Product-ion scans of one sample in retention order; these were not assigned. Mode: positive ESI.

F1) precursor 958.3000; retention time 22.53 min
236.9681;77 / 237.9739;46 / 238.9827;80 / 907.3455;93 / 908.2652;381 / 909.1290;999

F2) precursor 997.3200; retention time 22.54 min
430.0836;118 / 570.3679;119 / 658.2983;226 / 719.4406;284 / 745.6832;265 / 810.8080;253 / 838.6047;244 / 854.7214;438 / 861.6825;245 / 876.7697;372 / 894.6163;139 / 906.0054;127 / 912.5819;999 / 919.7026;223 / 920.3174;364 / 937.6111;140 / 948.4434;164 / 979.3248;280

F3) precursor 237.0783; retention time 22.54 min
104.0600;755 / 105.0601;48 / 109.1492;152 / 115.0358;58 / 121.1445;64 / 162.8905;89 / 173.1163;87 / 179.1228;83 / 193.1945;43 / 195.1292;55 / 196.0739;44 / 201.1135;174 / 207.1972;71 / 209.2003;60 / 219.2593;999

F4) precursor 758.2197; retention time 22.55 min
147.0657;171 / 149.0449;579 / 207.0323;104 / 221.0845;497 / 225.0430;268 / 239.0952;142 / 266.9991;70 / 281.0513;999 / 285.0097;114 / 299.0618;647 / 326.9659;110 / 341.0178;713 / 344.9766;135 / 355.0702;464 / 359.0287;480 / 415.0370;605 / 429.0887;190 / 475.0034;77

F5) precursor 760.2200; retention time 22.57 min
149.0447;873 / 221.0841;570 / 225.0427;306 / 281.0509;999 / 282.0514;396 / 283.0480;448 / 299.0613;620 / 300.0617;263 / 301.0589;295 / 341.0173;572 / 342.0177;321 / 343.0150;447 / 355.0694;330 / 357.0673;303 / 359.0282;382 / 361.0255;313 / 415.0365;301 / 417.0344;475

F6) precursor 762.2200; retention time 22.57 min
147.0655;87 / 149.0448;246 / 151.0414;100 / 184.0731;999 / 221.0841;135 / 223.0804;91 / 225.0430;91 / 281.0509;202 / 282.0513;147 / 283.0482;232 / 299.0613;142 / 300.0615;88 / 301.0587;150 / 341.0175;92 / 343.0149;202 / 357.0673;119 / 361.0259;134 / 417.0343;177

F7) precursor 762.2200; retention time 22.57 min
184.0024;475 / 281.0104;711 / 282.0009;553 / 282.9813;999 / 284.0062;294 / 285.0012;188 / 300.9703;184 / 342.9853;178 / 357.0110;187 / 430.0408;225 / 431.0297;594 / 432.0213;340 / 433.0137;325 / 503.0256;173 / 504.0767;332 / 505.0617;950 / 506.0444;742 / 507.0128;808

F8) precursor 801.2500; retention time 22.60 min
183.9630;999 / 184.9414;140 / 782.5865;152 / 783.6313;58

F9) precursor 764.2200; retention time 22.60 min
149.0448;573 / 151.0415;379 / 221.0841;253 / 223.0805;231 / 262.2529;999 / 281.0511;260 / 283.0481;595 / 284.0486;301 / 285.0451;234 / 301.0589;420 / 343.0151;392 / 344.0151;277 / 345.0127;325 / 361.0265;269 / 363.0229;235 / 418.0349;219 / 419.0324;305 / 639.5879;253

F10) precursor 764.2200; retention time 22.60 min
262.1708;274 / 280.9946;369 / 282.0024;373 / 283.0074;910 / 284.0032;527 / 285.0046;498 / 301.0084;187 / 431.0315;381 / 432.0490;360 / 433.0214;529 / 434.0258;183 / 505.0704;339 / 506.0612;572 / 507.0455;999 / 508.0419;633 / 509.0298;400 / 584.5116;361 / 639.5522;604

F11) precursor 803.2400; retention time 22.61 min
184.0202;999 / 185.0870;87 / 186.1040;51 / 759.6423;78 / 784.7511;113

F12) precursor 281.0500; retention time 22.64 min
83.1120;60 / 112.9297;96 / 132.8795;53 / 143.1054;79 / 151.0814;62 / 165.1973;55 / 169.0496;126 / 193.1357;85 / 206.1443;57 / 207.2083;467 / 221.1385;272 / 223.1601;101 / 255.2120;85 / 255.8644;98 / 263.2377;523 / 264.9353;816 / 267.0241;999 / 269.0818;124

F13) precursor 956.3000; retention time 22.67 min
237.1010;97 / 238.0461;42 / 239.0433;60 / 685.1427;47 / 906.4135;181 / 907.1993;999

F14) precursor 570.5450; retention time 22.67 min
120.9626;48 / 122.9730;62 / 135.0025;115 / 137.0799;69 / 149.0473;73 / 158.1775;46 / 163.1203;49 / 207.1378;41 / 225.0763;517 / 254.2237;330 / 271.2157;109 / 272.2249;999 / 299.1683;480 / 327.2841;48 / 328.2618;214 / 496.3865;111 / 553.3827;66

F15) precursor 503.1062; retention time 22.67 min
147.0654;338 / 149.0446;999 / 167.0555;104 / 221.0841;245 / 239.0946;77 / 281.0508;927 / 299.0612;644 / 326.9655;269 / 341.0173;247 / 344.9759;348 / 359.0278;152 / 415.0365;544

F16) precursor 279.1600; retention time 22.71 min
148.9442;337 / 205.0618;999

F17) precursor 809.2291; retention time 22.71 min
146.9817;283 / 184.0732;999 / 185.0765;47 / 604.5994;43 / 624.5684;57 / 625.5731;499 / 626.5828;549 / 749.5670;165 / 750.5786;273

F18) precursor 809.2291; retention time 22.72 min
184.0449;80 / 625.5517;79 / 626.6125;58 / 667.6950;58 / 748.5891;69 / 749.5307;894 / 750.5300;999 / 790.6031;87

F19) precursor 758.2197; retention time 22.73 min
147.0655;198 / 149.0448;608 / 167.0553;68 / 207.0324;121 / 221.0843;497 / 225.0428;271 / 239.0952;163 / 281.0510;999 / 285.0096;120 / 299.0615;652 / 326.9655;120 / 341.0175;706 / 344.9761;145 / 355.0699;505 / 359.0284;490 / 415.0367;591 / 429.0883;195 / 475.0031;85

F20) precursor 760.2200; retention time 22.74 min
147.0655;257 / 149.0447;908 / 221.0841;587 / 225.0424;297 / 281.0508;999 / 282.0512;359 / 283.0477;474 / 299.0611;628 / 301.0583;297 / 341.0178;529 / 342.0171;304 / 343.0144;415 / 355.0695;317 / 357.0669;299 / 359.0275;376 / 361.0258;276 / 415.0374;312 / 417.0344;519

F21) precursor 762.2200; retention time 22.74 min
147.0658;324 / 149.0447;964 / 151.0414;377 / 184.0730;471 / 221.0841;558 / 223.0801;519 / 225.0430;321 / 281.0508;774 / 282.0513;556 / 283.0482;999 / 299.0618;567 / 300.0616;333 / 301.0582;689 / 343.0149;737 / 357.0666;564 / 361.0258;496 / 417.0345;644 / 419.0306;318

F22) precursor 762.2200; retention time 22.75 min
281.0255;740 / 282.0691;535 / 283.0372;955 / 284.0131;288 / 285.1060;307 / 298.9611;138 / 301.1550;153 / 343.1766;186 / 357.0594;225 / 429.1133;181 / 430.0867;202 / 431.1053;628 / 432.0930;244 / 433.0670;427 / 505.1014;879 / 506.1111;751 / 507.0770;999 / 638.6223;154

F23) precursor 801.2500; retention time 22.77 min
184.0005;999 / 184.9703;121 / 782.6092;202 / 783.6962;68

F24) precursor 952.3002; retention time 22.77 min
223.0638;55 / 225.0431;44 / 237.0794;999 / 238.0801;281 / 311.0981;200 / 312.0993;93

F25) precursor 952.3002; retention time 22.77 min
237.0266;136 / 238.0483;50 / 311.0901;62 / 312.0912;45 / 682.0942;70 / 903.5646;297 / 904.1995;999

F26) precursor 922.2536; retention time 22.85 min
147.0656;52 / 149.0449;168 / 163.0605;112 / 221.0843;256 / 225.0430;107 / 237.0794;999 / 239.0950;65 / 266.9992;56 / 281.0512;225 / 285.0098;96 / 299.0618;159 / 311.0983;70 / 341.0176;331 / 355.0700;441 / 359.0286;227 / 400.9847;88 / 415.0368;102 / 429.0884;202

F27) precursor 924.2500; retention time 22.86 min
149.0448;174 / 163.0604;124 / 221.0843;217 / 225.0430;111 / 237.0792;999 / 238.0797;230 / 239.0760;166 / 281.0507;193 / 299.0617;130 / 341.0175;255 / 342.0173;104 / 343.0159;120 / 355.0697;349 / 356.0696;153 / 357.0674;177 / 359.0287;142 / 429.0878;142 / 431.0853;119

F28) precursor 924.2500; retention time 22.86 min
237.0166;999 / 238.0435;308 / 239.1325;271 / 341.0881;108 / 343.0017;90 / 355.0189;387 / 356.0159;172 / 357.0962;227 / 428.9827;432 / 430.0618;332 / 431.0521;512 / 863.6981;206 / 864.5519;554 / 865.5905;182 / 875.0032;100 / 891.2245;168 / 892.2048;86 / 906.7375;102

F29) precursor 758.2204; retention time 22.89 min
147.0656;194 / 149.0448;672 / 184.0730;207 / 207.0321;103 / 221.0843;482 / 225.0428;299 / 239.0950;146 / 266.9991;72 / 281.0511;999 / 285.0095;117 / 299.0616;635 / 326.9659;135 / 341.0175;718 / 344.9763;172 / 355.0698;437 / 359.0287;475 / 415.0368;528 / 429.0884;130

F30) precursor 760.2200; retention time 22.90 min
149.0447;339 / 184.0731;999 / 221.0843;242 / 225.0426;121 / 281.0511;438 / 282.0512;165 / 283.0481;179 / 299.0614;268 / 301.0594;110 / 341.0176;257 / 342.0180;126 / 343.0153;172 / 355.0692;135 / 357.0669;130 / 359.0283;178 / 361.0259;138 / 415.0361;173 / 417.0347;216

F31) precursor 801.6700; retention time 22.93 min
183.9332;999 / 184.9624;214 / 185.9722;52 / 782.6260;62 / 783.5679;168

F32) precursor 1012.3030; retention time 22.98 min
236.9841;524 / 280.9860;202 / 310.9962;53 / 340.9988;63 / 354.9834;219 / 370.9784;87 / 428.9912;332 / 502.9672;291 / 741.0560;49 / 962.9824;999

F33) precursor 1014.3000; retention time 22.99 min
237.0052;349 / 238.0415;103 / 239.0862;65 / 281.0099;120 / 354.9696;92 / 356.0185;59 / 357.0392;45 / 371.0964;50 / 429.0064;179 / 429.9402;73 / 431.0328;79 / 503.0024;90 / 504.0571;53 / 505.0862;104 / 963.3093;41 / 964.9721;999

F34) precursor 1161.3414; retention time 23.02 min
268.9439;321 / 298.9666;359 / 340.8807;138 / 354.9804;999 / 371.1538;114 / 429.0541;583 / 430.1950;263 / 445.1970;343 / 786.7935;194 / 812.7599;332 / 825.5970;202 / 840.6094;142 / 882.8273;169 / 1098.7203;137 / 1111.4645;468 / 1112.1841;768 / 1125.7913;219 / 1126.4043;240

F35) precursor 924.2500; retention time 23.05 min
149.0446;82 / 163.0607;67 / 221.0841;98 / 223.0653;40 / 225.0435;43 / 237.0792;999 / 238.0798;236 / 239.0759;198 / 281.0509;66 / 299.0618;46 / 341.0168;85 / 343.0146;48 / 355.0699;128 / 357.0677;76 / 359.0276;60

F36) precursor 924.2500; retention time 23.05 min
237.0367;999 / 238.0482;329 / 239.0587;195 / 311.1063;124 / 313.1033;51 / 341.0662;51 / 355.0762;184 / 356.1616;56 / 357.0333;79 / 371.0587;83 / 384.9825;50 / 429.0626;187 / 430.0271;159 / 431.0619;247 / 445.1679;51 / 865.6132;316 / 875.1302;83 / 891.1458;164

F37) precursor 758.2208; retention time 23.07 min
147.0656;188 / 149.0448;556 / 184.0732;336 / 207.0324;103 / 221.0844;498 / 225.0430;259 / 239.0950;143 / 281.0511;999 / 285.0096;106 / 299.0616;613 / 326.9658;124 / 341.0176;675 / 344.9768;133 / 355.0699;455 / 359.0287;491 / 415.0368;593 / 429.0889;179 / 475.0028;73

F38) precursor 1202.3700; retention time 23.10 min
546.3970;209 / 563.1558;333 / 686.6819;281 / 771.0535;364 / 778.5239;167 / 819.8126;255 / 836.6237;212 / 838.7110;179 / 840.6913;170 / 851.7818;416 / 884.9516;251 / 900.2056;231 / 928.9580;201 / 1107.3208;123 / 1114.2750;277 / 1144.8960;250 / 1153.1515;330 / 1183.9850;999

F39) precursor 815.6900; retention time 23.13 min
184.0260;999 / 185.0386;235 / 186.0219;81 / 797.6332;273

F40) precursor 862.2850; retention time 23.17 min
206.9968;65 / 237.0565;999 / 311.0645;173 / 355.0626;88 / 371.0086;112 / 385.0612;66 / 429.0490;48 / 459.0792;55 / 533.1580;40 / 607.1475;47

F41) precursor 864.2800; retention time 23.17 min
184.0731;51 / 237.0794;999 / 238.0798;255 / 239.0758;211 / 311.0980;46

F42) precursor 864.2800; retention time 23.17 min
207.0485;87 / 223.1110;41 / 237.0247;999 / 238.0739;278 / 239.0533;288 / 281.0249;43 / 311.0952;136 / 312.1283;41 / 313.0118;55 / 355.0987;49 / 356.0615;41 / 371.0916;61 / 373.1297;58 / 387.1205;40 / 431.0726;51 / 447.0326;58 / 609.1549;51

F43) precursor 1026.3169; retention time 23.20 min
236.9742;155 / 755.0073;86 / 976.4990;280 / 977.1279;999

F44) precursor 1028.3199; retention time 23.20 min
223.0636;66 / 237.0792;999 / 238.0798;238 / 239.0758;162 / 311.0980;53

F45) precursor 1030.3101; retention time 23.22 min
163.0599;49 / 223.0642;65 / 237.0792;999 / 238.0797;391 / 239.0754;455 / 240.0767;73 / 313.0925;57

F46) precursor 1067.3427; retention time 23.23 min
956.4796;188 / 1011.5261;188 / 1012.4832;999

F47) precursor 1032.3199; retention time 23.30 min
163.0602;49 / 207.0701;44 / 223.0646;67 / 225.0595;66 / 237.0794;999 / 238.0799;534 / 239.0758;824 / 240.0771;244 / 241.0733;114 / 313.0966;60

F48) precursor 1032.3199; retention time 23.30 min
236.9812;43 / 982.1836;201 / 983.1035;999

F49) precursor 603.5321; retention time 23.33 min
135.0534;112 / 149.0598;88 / 163.1651;47 / 165.1809;41 / 247.2527;289 / 265.2796;999 / 321.2816;225 / 339.2919;496 / 511.5786;67 / 529.4796;357 / 547.4702;96 / 585.6395;47 / 603.5378;739

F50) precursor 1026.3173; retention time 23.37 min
237.0659;117 / 755.1478;79 / 976.3340;135 / 977.2143;999

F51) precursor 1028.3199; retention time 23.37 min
223.0635;69 / 237.0790;999 / 238.0801;207 / 239.0751;169 / 311.0931;41

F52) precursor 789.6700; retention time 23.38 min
184.0272;999 / 185.0184;261 / 186.0345;78 / 771.7310;203

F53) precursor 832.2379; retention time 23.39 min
147.0655;97 / 149.0447;295 / 207.0320;61 / 221.0842;490 / 225.0427;165 / 239.0949;143 / 266.9988;103 / 281.0510;478 / 285.0096;197 / 299.0614;331 / 326.9655;62 / 341.0174;276 / 344.9764;80 / 355.0697;999 / 359.0283;177 / 400.9842;131 / 415.0365;258 / 429.0883;65

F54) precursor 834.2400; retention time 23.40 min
149.0448;502 / 221.0842;709 / 225.0428;226 / 239.0951;186 / 281.0511;578 / 282.0518;197 / 283.0482;222 / 285.0093;248 / 299.0616;355 / 301.0591;185 / 341.0171;265 / 343.0154;171 / 355.0699;999 / 356.0701;538 / 357.0674;702 / 359.0283;188 / 415.0362;216 / 417.0350;207

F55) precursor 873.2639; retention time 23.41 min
227.1078;77 / 270.0890;51 / 399.3121;44 / 604.5176;51 / 619.3322;52 / 689.6680;45 / 690.4663;180 / 700.7582;65 / 710.8439;51 / 754.9622;59 / 788.5597;48 / 813.4929;999 / 814.5885;455 / 828.1077;52 / 835.7911;80 / 843.5854;98 / 854.7413;310 / 855.9922;97

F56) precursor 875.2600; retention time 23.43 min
355.0276;57 / 419.8597;58 / 692.6373;315 / 801.5856;65 / 815.5479;999 / 816.5490;396 / 835.5040;357 / 836.6772;249 / 841.7679;154 / 845.6445;79

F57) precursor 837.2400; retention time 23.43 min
146.9818;111 / 149.0448;154 / 151.0414;77 / 221.0844;126 / 223.0806;102 / 281.0510;106 / 282.0513;84 / 283.0481;119 / 301.0593;88 / 355.0700;104 / 356.0699;139 / 357.0674;239 / 358.0677;196 / 359.0643;86 / 652.5991;126 / 653.6032;999 / 654.6097;114 / 777.5955;425

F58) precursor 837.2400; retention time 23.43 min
281.0135;46 / 281.9989;52 / 283.0189;78 / 284.0307;50 / 355.0378;129 / 356.0475;220 / 357.0255;372 / 358.0300;329 / 359.0317;148 / 360.0335;67 / 432.0092;48 / 505.0721;44 / 506.0716;54 / 507.0552;48 / 653.5745;49 / 776.7302;110 / 777.5499;999 / 778.5049;262

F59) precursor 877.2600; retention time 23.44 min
184.1218;645 / 240.1244;178 / 485.3157;101 / 545.4343;204 / 562.5852;150 / 569.2629;101 / 577.5469;100 / 693.7175;125 / 795.5966;126 / 802.6960;179 / 808.9225;244 / 809.7306;124 / 816.7352;237 / 817.6577;999 / 818.7537;229 / 837.3480;407 / 848.1615;166 / 860.6027;163

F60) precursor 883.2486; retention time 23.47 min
464.3435;999 / 465.3708;364 / 524.3365;261 / 525.3243;53 / 795.7188;77 / 820.9159;69 / 822.5143;958 / 823.5823;481 / 824.5762;137 / 834.4467;97 / 836.7076;84 / 839.2907;62 / 840.8546;104 / 850.9198;192 / 851.8323;65 / 852.9721;66 / 864.7598;308 / 865.7592;191

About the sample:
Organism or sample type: Homo sapiens
Instrument: LTQ Velos ETD
Preparation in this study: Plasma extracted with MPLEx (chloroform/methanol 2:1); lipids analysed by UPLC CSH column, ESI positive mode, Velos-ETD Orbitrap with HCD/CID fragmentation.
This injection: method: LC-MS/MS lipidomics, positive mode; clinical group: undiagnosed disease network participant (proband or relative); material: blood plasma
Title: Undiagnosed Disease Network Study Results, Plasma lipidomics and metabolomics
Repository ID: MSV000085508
